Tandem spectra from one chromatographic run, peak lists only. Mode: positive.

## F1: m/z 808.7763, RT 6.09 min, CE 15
m/z	Abund
84.044	60.5
120.081	100.0
129.103	46.4
132.158	46.7
181.060	47.3
234.875	56.9
730.502	50.3
744.370	50.7
761.144	52.0
766.977	55.0
773.644	50.5
778.887	47.3
793.752	47.3
798.168	56.7
802.110	47.7
805.580	61.3
806.614	51.7
808.779	56.3

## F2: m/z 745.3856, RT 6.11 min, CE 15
m/z	Abund
86.097	72.0
110.072	40.2
129.102	33.7
136.076	32.2
237.125	32.2
645.847	31.1
666.558	35.2
670.998	29.9
708.019	43.2
715.930	36.4
718.329	30.3
719.724	54.9
722.988	33.4
728.534	49.6
737.382	32.6
739.383	54.9
739.800	46.6
745.385	100.0

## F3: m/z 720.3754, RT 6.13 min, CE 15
m/z	Abund
70.065	94.5
83.062	70.0
86.096	81.6
110.071	100.0
115.086	70.7
129.103	60.7
141.104	64.3
155.080	61.4
227.064	56.4
283.204	96.4
524.263	62.8
625.830	93.6
638.934	100.0
662.356	73.6
696.548	74.3
705.756	98.6
705.802	58.6
712.388	80.0

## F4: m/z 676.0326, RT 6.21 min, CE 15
m/z	Abund
84.081	86.9
110.072	81.7
120.082	60.0
129.104	99.4
136.075	86.9
143.119	43.8
162.105	56.9
188.044	63.4
266.115	47.1
425.212	47.1
484.251	42.5
575.634	47.1
580.379	68.0
646.142	64.7
673.049	77.1
673.207	52.3
673.756	100.0
674.354	50.3

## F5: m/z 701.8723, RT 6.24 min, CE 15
m/z	Abund
50.930	67.6
68.065	91.6
70.065	66.3
74.046	45.2
76.000	50.3
79.075	51.5
80.944	49.5
104.022	61.7
110.072	100.0
118.931	74.5
120.081	100.0
129.103	60.1
143.080	81.7
143.085	51.9
184.074	94.4
482.272	77.9
660.370	53.5
660.863	44.0

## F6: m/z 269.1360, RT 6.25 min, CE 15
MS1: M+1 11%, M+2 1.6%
m/z	Abund
84.961	18.3
93.054	4.4
96.961	8.9
113.963	5.0
139.866	10.6
165.116	4.1
168.081	8.0
170.002	5.6
195.207	7.1
200.201	5.6
201.858	6.8
210.881	10.9
211.996	9.8
230.168	8.0
231.885	7.1
234.912	13.9
253.104	12.7
269.134	100.0

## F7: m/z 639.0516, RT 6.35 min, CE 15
m/z	Abund
83.060	70.9
86.098	100.0
110.071	99.2
120.081	70.2
129.101	73.9
136.087	86.6
169.095	46.3
176.105	47.8
209.103	43.3
234.124	38.8
235.121	43.3
408.206	38.8
447.699	51.5
467.273	44.0
470.767	53.0
492.003	41.0
524.768	78.4
562.283	86.6

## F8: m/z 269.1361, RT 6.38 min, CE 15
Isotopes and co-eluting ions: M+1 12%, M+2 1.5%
m/z	Abund
50.916	18.5
51.067	41.7
52.006	27.4
63.935	17.8
65.038	22.2
69.018	20.3
70.933	19.3
90.998	17.9
95.945	23.5
104.116	19.5
120.833	30.7
121.064	18.1
127.076	23.8
139.020	40.9
157.090	100.0
172.223	49.4
199.171	22.5
269.135	18.0

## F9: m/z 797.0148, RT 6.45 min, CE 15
m/z	Abund
51.014	47.4
55.038	52.0
59.975	40.7
67.912	43.5
71.952	42.0
74.070	60.1
84.043	64.9
86.097	79.8
89.060	41.8
110.072	76.4
120.081	100.0
129.103	64.3
196.069	46.0
200.204	42.2
251.132	55.8
748.217	47.3
759.592	52.2
775.662	49.1

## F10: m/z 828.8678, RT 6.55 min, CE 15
m/z	Abund
86.097	76.6
120.082	99.5
129.103	73.4
455.922	56.9
594.991	53.2
645.489	66.5
736.604	62.2
753.815	100.0
759.961	63.8
778.244	57.5
787.302	62.2
790.257	73.4
790.747	60.1
790.772	60.9
798.600	55.9
802.011	52.7
803.673	58.0
810.578	61.2

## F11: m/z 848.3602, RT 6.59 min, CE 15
m/z	Abund
60.946	59.4
68.014	56.2
68.945	63.3
70.041	100.0
70.905	52.7
75.067	50.5
78.947	52.1
92.904	90.7
98.051	49.6
104.939	64.5
116.982	56.7
117.947	51.1
124.039	52.5
186.846	50.2
197.135	66.4
808.041	79.5
823.115	59.8
831.893	54.2

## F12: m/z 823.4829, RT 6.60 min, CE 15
m/z	Abund
84.045	50.7
120.082	45.3
129.103	66.9
182.029	67.5
642.374	49.0
680.724	55.1
692.586	51.9
710.357	58.1
740.367	95.9
761.266	45.7
763.175	51.9
774.049	88.6
778.414	48.2
778.734	52.3
780.350	78.3
785.414	48.2
785.919	100.0
821.880	49.8

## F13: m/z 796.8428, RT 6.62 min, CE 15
m/z	Abund
171.150	66.2
235.108	77.4
247.908	97.9
315.328	63.4
375.939	80.0
391.184	82.8
453.703	59.3
553.796	82.1
600.327	62.1
670.375	57.2
748.039	95.8
758.772	100.0
772.411	63.4
773.974	62.7
790.562	77.2
791.053	82.8
793.834	84.1
795.222	90.3

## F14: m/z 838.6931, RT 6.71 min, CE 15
m/z	Abund
70.067	37.9
84.081	59.6
635.590	38.3
718.001	59.4
732.539	39.7
768.702	40.4
792.947	39.1
796.903	37.5
797.687	45.0
808.491	89.1
811.985	61.5
815.918	49.2
818.602	100.0
827.244	41.0
827.907	38.1
830.054	54.8
831.954	42.5
834.224	63.6

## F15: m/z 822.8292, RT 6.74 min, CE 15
m/z	Abund
54.048	52.9
70.065	51.5
84.044	50.8
84.081	100.0
86.097	75.2
99.902	60.3
129.103	76.9
164.814	51.1
779.583	50.4
797.046	50.3
799.608	47.7
806.239	73.2
808.426	50.8
810.242	48.2
810.254	64.9
812.945	56.7
815.897	50.5
817.656	64.2

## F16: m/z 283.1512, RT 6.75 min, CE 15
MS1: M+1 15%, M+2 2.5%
m/z	Abund
114.972	8.3
130.859	6.9
153.073	4.7
161.875	4.0
171.858	5.7
172.859	3.3
176.861	3.8
192.225	4.3
209.870	11.1
212.133	6.2
213.886	4.0
215.889	4.3
215.896	4.3
217.843	4.3
227.883	5.9
245.894	4.1
261.257	7.1
283.151	100.0

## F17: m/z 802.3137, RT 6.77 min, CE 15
m/z	Abund
84.045	75.6
110.071	70.3
173.131	58.7
662.302	94.6
663.760	91.3
679.055	82.7
685.966	62.0
728.038	59.1
730.733	93.4
742.516	68.2
760.685	76.5
760.737	86.4
780.040	57.9
781.858	100.0
783.529	64.1
791.811	58.7
798.696	57.0
799.268	69.0

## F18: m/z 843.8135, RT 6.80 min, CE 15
m/z	Abund
51.067	40.4
70.066	47.1
84.045	47.1
84.081	100.0
86.096	79.4
110.072	48.8
120.081	43.8
129.101	76.4
777.849	90.1
792.879	51.0
808.047	53.3
817.836	42.0
820.295	41.6
830.725	47.9
833.352	51.3
841.171	41.8
841.375	56.3
841.835	50.5

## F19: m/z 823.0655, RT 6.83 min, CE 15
m/z	Abund
84.081	100.0
120.080	45.4
129.102	60.4
691.377	48.4
697.357	55.6
708.528	59.2
716.911	44.8
744.827	44.2
745.194	46.0
749.374	44.8
769.643	42.0
769.797	40.9
776.215	42.7
779.485	80.9
798.715	43.5
803.518	78.5
809.906	68.2
814.248	41.8

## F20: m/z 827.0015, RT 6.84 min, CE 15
m/z	Abund
84.045	55.5
84.081	44.4
86.096	43.7
120.082	39.8
129.103	66.1
136.076	38.5
694.480	43.1
737.445	56.2
755.513	72.7
764.755	67.6
785.934	47.9
788.350	38.9
801.422	63.3
802.836	100.0
806.768	40.6
809.144	40.0
811.740	48.4
816.512	72.9

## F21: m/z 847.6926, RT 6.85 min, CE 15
m/z	Abund
70.065	59.7
84.082	57.7
86.096	55.3
129.103	81.0
782.419	59.5
784.757	66.6
792.799	58.9
796.355	55.9
808.955	75.9
820.708	67.1
823.585	68.8
830.322	65.9
831.595	65.7
835.130	61.9
838.071	58.7
840.448	100.0
840.765	83.2
843.719	71.5

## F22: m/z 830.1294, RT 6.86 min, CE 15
m/z	Abund
70.065	55.3
84.081	51.0
120.081	100.0
129.102	62.2
136.078	61.8
159.093	45.4
240.097	56.2
615.730	63.7
652.426	83.6
724.539	55.0
759.465	75.9
774.402	46.6
779.394	49.5
793.588	61.1
794.906	74.8
817.336	43.9
817.418	50.0
825.326	53.1

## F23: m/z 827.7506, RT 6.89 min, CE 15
m/z	Abund
70.065	50.5
84.046	61.8
694.162	52.1
729.484	56.4
729.689	57.3
743.674	83.7
752.632	55.5
759.821	86.0
760.785	71.8
763.795	63.7
769.133	57.3
779.374	51.5
789.549	100.0
797.269	76.5
799.337	68.9
808.973	72.1
822.226	64.0
824.464	71.3

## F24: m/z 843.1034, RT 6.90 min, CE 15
m/z	Abund
84.081	68.2
110.072	62.6
120.082	79.8
685.892	100.0
692.485	58.2
723.177	62.9
754.336	58.4
765.589	59.0
778.763	69.7
794.350	70.3
798.550	52.5
802.416	55.2
803.710	66.2
815.604	79.8
825.794	51.3
828.754	67.4
836.727	54.0
840.245	87.8

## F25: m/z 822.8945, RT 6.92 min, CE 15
m/z	Abund
84.043	63.6
84.081	51.7
86.097	52.0
110.072	60.1
136.076	51.5
623.322	54.2
740.233	59.7
748.465	59.0
754.460	100.0
760.303	72.9
769.231	79.1
790.073	63.0
794.040	82.4
797.006	59.7
800.368	55.3
808.525	59.0
809.172	95.9
821.265	65.9

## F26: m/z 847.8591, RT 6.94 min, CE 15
m/z	Abund
51.946	60.2
96.892	60.6
129.102	73.1
165.862	45.6
183.068	71.3
239.787	50.9
290.908	49.3
787.781	47.0
802.646	63.9
811.487	54.5
813.874	91.9
822.098	60.4
823.986	100.0
826.221	49.5
829.981	75.5
833.897	45.4
838.650	48.6
841.074	76.4

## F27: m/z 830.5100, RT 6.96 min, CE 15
m/z	Abund
86.095	23.2
370.213	14.5
405.060	26.4
620.000	22.3
664.359	30.0
729.483	49.8
729.625	55.9
737.167	15.9
753.284	18.1
758.677	19.8
760.893	14.5
765.686	18.1
800.308	31.1
800.782	32.5
805.573	21.1
815.535	15.9
820.030	23.0
830.514	100.0

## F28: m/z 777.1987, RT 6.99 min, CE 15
m/z	Abund
70.030	55.4
84.080	67.3
86.097	54.6
129.102	100.0
136.075	72.9
163.087	58.2
183.118	57.5
313.155	60.9
322.189	49.8
341.146	50.4
570.309	56.1
677.995	75.7
680.012	73.6
695.362	51.2
701.356	48.3
719.019	57.5
724.857	72.9
773.570	58.8

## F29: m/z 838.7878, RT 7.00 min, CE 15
m/z	Abund
84.044	62.1
84.082	49.2
120.083	100.0
130.066	48.4
168.066	46.0
201.130	49.2
255.063	49.2
335.181	45.2
536.253	62.9
558.998	42.7
607.818	47.6
637.068	78.2
703.358	49.2
738.342	53.2
781.717	50.0
809.917	46.8
810.724	54.8
824.831	52.4

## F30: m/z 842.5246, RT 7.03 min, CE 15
m/z	Abund
110.872	44.9
159.093	48.7
183.149	68.0
217.133	46.1
436.131	44.9
536.566	50.6
598.001	55.1
621.601	60.9
678.870	46.1
682.339	49.4
697.639	44.9
704.036	49.4
732.401	90.4
758.924	53.9
760.577	50.6
788.197	79.5
789.050	100.0
814.432	51.9

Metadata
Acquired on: Waters SYNAPT G2-S
